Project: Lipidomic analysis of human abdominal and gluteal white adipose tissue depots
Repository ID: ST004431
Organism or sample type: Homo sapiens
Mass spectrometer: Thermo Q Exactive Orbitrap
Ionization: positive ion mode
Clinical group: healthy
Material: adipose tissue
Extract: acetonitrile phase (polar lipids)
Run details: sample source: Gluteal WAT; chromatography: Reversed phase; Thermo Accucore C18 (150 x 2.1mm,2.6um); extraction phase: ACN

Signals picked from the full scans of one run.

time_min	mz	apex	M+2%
11.16	550.2178	3.7e5	-
11.16	782.4926	3.1e5	-
11.16	1176.3709	2.4e5	-
11.16	774.0634	2.3e5	-
11.16	1054.5191	1.9e5	-
11.16	935.5295	1.8e5	-
11.16	598.5047	1.4e5	-
11.16	571.4608	1.3e5	-
11.16	779.0785	1.2e5	-
11.16	615.4578	1.2e5	-
11.16	640.8961	1.1e5	-
11.20	817.0623	4.7e5	-
11.20	634.5412	4.5e5	-
11.20	783.6365	4.1e5	-
11.20	902.5190	3.3e5	-
11.20	986.5288	3.3e5	-
11.20	773.0787	3.2e5	-
11.20	880.5368	2.7e5	-
11.20	782.0593	2.3e5	-
11.20	908.5139	1.8e5	-
11.20	800.5819	1.3e5	-
11.20	925.5037	1.1e5	-
11.20	342.3732	9.4e4	-
11.24	759.0740	4.7e5	-
11.24	858.5993	4.5e5	-
11.24	820.5816	3.5e5	-
11.24	816.5582	2.7e5	-
11.24	968.5573	2.0e5	-
11.24	996.7525	1.8e5	-
11.24	461.3285	1.3e5	-
11.24	263.2376	1.1e5	-
11.29	810.6614	4.7e5	-
11.29	773.5268	4.4e5	-
11.29	917.5619	3.1e5	-
11.29	795.0683	2.8e5	-
11.29	502.3752	1.5e5	-
11.29	388.2544	1.5e5	-
11.29	420.3196	9.2e4	-
11.33	758.6019	6.0e5	-
11.33	770.5099	4.9e5	-
